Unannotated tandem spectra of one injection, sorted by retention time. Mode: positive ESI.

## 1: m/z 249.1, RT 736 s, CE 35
101.0/6; 115.0/33; 116.4/2;
117.0/11; 133.1/2; 173.0/100;
174.2/4; 175.0/5; 191.1/1;
197.1/1; 231.0/7

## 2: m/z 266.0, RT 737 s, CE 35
183.8/1; 219.2/1; 238.1/1;
247.1/1; 249.0/100

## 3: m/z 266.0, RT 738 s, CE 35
219.0/2; 237.9/1; 247.0/1;
249.0/100

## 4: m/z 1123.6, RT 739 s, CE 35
863.5/3; 864.7/1; 898.6/1;
948.7/1; 994.6/7; 995.6/4;
996.6/1; 1022.8/1; 1037.6/3;
1038.7/3; 1061.6/1; 1065.6/100;
1066.6/62; 1067.6/17; 1095.6/3;
1096.6/1; 1105.7/25; 1106.7/16;
1107.7/6

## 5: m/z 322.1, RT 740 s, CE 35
158.0/6; 175.2/3; 176.1/10;
177.0/1; 193.0/100; 194.1/6;
233.0/5; 304.2/7; 305.2/1

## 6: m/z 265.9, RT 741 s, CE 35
175.0/1; 183.5/1; 185.1/1;
205.1/1; 219.1/2; 238.1/1;
247.0/2; 249.1/100

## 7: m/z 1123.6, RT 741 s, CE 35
863.4/3; 864.5/2; 898.4/1;
899.6/1; 948.7/1; 994.6/7;
995.6/5; 996.8/1; 1037.5/4;
1038.7/3; 1039.6/1; 1061.7/1;
1065.6/100; 1066.6/61; 1067.6/16;
1095.7/4; 1096.7/2; 1105.7/23;
1106.7/13; 1107.7/5

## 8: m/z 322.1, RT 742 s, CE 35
158.0/5; 175.1/3; 176.1/12;
193.0/100; 194.1/8; 233.0/5;
304.1/7; 305.2/1

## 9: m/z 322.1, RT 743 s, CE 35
158.1/5; 175.0/2; 176.1/11;
193.1/100; 194.2/8; 233.1/4;
304.1/6; 305.1/2

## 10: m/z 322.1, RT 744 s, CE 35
158.1/6; 175.0/3; 176.2/12;
193.1/100; 194.2/7; 233.1/6;
304.1/5; 305.1/1

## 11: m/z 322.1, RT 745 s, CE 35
158.0/5; 175.1/2; 176.1/12;
177.0/1; 193.1/100; 194.2/8;
233.1/5; 304.1/6

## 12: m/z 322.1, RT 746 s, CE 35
158.0/6; 175.0/3; 176.1/11;
193.0/100; 194.1/9; 233.1/5;
304.1/6; 305.2/1

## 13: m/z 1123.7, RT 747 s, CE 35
863.5/2; 864.6/2; 881.7/1;
898.5/2; 948.6/1; 994.5/6;
995.5/5; 996.6/2; 1037.6/3;
1038.6/3; 1039.6/1; 1061.7/1;
1065.7/100; 1066.7/62; 1067.6/20;
1095.7/4; 1096.8/2; 1105.6/23;
1106.6/15; 1107.6/5

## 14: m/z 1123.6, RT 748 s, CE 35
863.4/3; 864.5/2; 881.5/1;
882.5/1; 898.6/2; 994.6/6;
995.6/4; 996.6/1; 1037.6/3;
1038.5/2; 1061.8/1; 1065.6/100;
1066.7/57; 1067.6/19; 1095.0/1;
1095.9/2; 1096.7/1; 1105.6/24;
1106.7/14; 1107.8/5

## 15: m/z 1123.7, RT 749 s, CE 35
863.5/3; 864.5/1; 881.5/1;
898.7/2; 949.6/1; 994.6/5;
995.6/4; 996.7/1; 1037.7/4;
1038.7/2; 1039.6/1; 1061.8/2;
1065.6/100; 1066.7/58; 1067.8/20;
1095.8/3; 1096.6/1; 1105.1/2;
1105.8/24; 1106.7/14; 1107.8/6

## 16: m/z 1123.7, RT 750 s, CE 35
863.4/1; 864.6/2; 881.6/1;
898.6/2; 948.5/1; 994.6/7;
995.6/4; 1037.7/3; 1038.6/2;
1039.7/1; 1061.6/2; 1065.6/100;
1066.6/57; 1067.7/18; 1095.7/3;
1096.7/2; 1105.6/23; 1106.7/16;
1107.8/5

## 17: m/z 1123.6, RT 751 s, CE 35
863.5/2; 864.4/1; 881.4/1;
898.5/1; 899.5/1; 948.7/2;
966.7/1; 994.6/8; 995.6/5;
996.6/1; 1037.6/4; 1038.7/2;
1061.8/2; 1065.6/100; 1066.7/62;
1067.7/18; 1095.6/4; 1096.6/3;
1105.7/22; 1106.7/14; 1107.7/6

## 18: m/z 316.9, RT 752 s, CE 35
170.1/100; 245.0/10; 299.1/4

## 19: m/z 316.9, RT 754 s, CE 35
170.0/100; 245.0/12; 299.1/6

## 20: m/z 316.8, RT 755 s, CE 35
170.0/100; 245.0/9; 299.1/4

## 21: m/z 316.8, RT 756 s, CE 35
170.0/100; 245.1/9; 299.0/4

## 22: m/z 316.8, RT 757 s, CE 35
170.0/100; 245.1/9; 298.9/4

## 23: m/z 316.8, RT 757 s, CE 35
170.1/100; 245.0/9; 299.1/5

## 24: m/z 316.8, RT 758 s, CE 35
170.0/100; 245.1/10; 299.0/5

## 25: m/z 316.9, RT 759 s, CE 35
170.0/100; 245.0/11; 299.0/5

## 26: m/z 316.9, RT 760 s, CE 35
170.0/100; 245.1/11; 299.0/5

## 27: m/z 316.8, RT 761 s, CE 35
170.0/100; 245.1/11; 299.0/5

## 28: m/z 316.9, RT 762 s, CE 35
170.1/100; 245.0/10; 298.9/5

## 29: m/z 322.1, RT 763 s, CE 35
158.0/6; 175.0/2; 176.0/10;
193.1/100; 194.2/8; 233.1/5;
304.1/5

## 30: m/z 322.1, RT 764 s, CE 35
158.1/6; 175.0/3; 176.0/12;
193.0/100; 194.1/7; 233.0/5;
304.1/6; 305.2/2

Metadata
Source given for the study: Lotus japonicus
MS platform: LTQ-FT (Thermo Fisher Scientific)
Run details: ecotype: B-129; organism: Lotus japonicus; tissue: flower
Data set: Metabolic profiling of flavonoids in Lotus japonicus
